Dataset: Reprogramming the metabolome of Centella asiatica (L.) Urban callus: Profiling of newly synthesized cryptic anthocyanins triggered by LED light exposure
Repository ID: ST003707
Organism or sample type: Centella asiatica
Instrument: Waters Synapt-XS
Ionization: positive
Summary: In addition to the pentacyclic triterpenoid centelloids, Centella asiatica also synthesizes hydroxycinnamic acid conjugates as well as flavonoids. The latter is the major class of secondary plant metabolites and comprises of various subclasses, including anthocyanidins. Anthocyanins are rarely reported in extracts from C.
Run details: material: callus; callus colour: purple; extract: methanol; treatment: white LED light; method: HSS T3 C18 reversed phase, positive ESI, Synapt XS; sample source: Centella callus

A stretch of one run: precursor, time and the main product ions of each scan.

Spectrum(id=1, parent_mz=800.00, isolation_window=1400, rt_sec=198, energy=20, peakList=[(120.0933, 54), (166.1009, 100)])

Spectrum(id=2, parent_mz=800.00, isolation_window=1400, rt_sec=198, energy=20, peakList=[(120.0927, 46), (166.0999, 100)])

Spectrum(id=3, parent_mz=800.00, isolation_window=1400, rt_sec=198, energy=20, peakList=[(120.0930, 72), (166.1014, 100)])

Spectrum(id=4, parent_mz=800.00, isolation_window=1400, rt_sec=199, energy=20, peakList=[(120.0891, 61), (166.1023, 100)])

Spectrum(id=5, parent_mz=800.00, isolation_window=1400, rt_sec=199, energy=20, peakList=[(120.0911, 71), (166.1000, 100)])

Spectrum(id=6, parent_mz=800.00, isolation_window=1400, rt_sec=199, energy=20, peakList=[(120.0910, 100), (166.1026, 94)])

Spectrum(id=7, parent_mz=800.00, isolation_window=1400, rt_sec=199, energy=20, peakList=[(120.0913, 54), (166.1007, 100)])

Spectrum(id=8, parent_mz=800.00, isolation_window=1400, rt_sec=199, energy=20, peakList=[(120.0910, 38), (166.1004, 100)])

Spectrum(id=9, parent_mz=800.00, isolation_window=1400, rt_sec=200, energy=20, peakList=[(120.0915, 77), (166.1031, 100)])

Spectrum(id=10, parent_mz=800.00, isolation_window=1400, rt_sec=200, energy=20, peakList=[(120.0908, 49), (166.0983, 100), (166.1036, 83)])

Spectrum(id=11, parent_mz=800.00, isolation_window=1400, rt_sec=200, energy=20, peakList=[(120.0927, 70), (166.1028, 100)])

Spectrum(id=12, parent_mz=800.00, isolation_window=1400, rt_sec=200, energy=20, peakList=[(120.0950, 85), (166.1010, 100)])

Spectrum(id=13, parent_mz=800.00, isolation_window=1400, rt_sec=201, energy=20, peakList=[(120.0905, 45), (166.1006, 100)])

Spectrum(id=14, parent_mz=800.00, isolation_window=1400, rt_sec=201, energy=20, peakList=[(120.0915, 91), (166.1007, 100)])

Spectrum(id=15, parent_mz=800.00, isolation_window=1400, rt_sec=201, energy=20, peakList=[(120.0931, 61), (166.1035, 100)])

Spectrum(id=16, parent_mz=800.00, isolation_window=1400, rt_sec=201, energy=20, peakList=[(120.0910, 82), (166.0883, 15), (166.1009, 100)])

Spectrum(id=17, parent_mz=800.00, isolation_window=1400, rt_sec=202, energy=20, peakList=[(120.0897, 100), (166.1023, 97)])

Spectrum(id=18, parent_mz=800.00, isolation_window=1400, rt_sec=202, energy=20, peakList=[(120.0912, 54), (166.1000, 100)])

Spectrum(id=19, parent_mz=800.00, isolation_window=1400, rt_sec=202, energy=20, peakList=[(120.0913, 67), (166.1010, 100)])

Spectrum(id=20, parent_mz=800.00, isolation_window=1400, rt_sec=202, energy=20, peakList=[(120.0927, 94), (166.1030, 100)])

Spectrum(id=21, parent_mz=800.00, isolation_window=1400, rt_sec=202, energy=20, peakList=[(120.0929, 58), (166.1031, 100)])

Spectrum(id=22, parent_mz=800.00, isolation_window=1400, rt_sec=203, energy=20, peakList=[(120.0909, 60), (166.1014, 100)])

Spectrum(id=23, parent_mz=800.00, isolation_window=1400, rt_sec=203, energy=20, peakList=[(120.0910, 63), (166.1006, 100)])

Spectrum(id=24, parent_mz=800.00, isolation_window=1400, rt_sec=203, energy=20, peakList=[(120.0910, 71), (166.1009, 100), (166.1188, 13)])

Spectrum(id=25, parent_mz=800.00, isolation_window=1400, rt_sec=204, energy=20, peakList=[(120.0932, 58), (166.1023, 100)])

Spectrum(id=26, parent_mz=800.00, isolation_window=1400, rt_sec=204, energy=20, peakList=[(120.0911, 61), (166.1012, 100)])

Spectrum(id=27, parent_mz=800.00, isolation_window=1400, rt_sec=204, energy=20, peakList=[(120.0907, 65), (166.1010, 100)])

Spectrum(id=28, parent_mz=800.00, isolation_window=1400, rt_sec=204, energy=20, peakList=[(120.0935, 79), (166.1034, 100)])

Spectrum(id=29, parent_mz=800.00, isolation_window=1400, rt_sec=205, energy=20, peakList=[(120.0933, 71), (166.1018, 100)])

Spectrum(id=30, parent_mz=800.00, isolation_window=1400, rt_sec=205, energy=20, peakList=[(120.0896, 100), (166.1009, 91)])
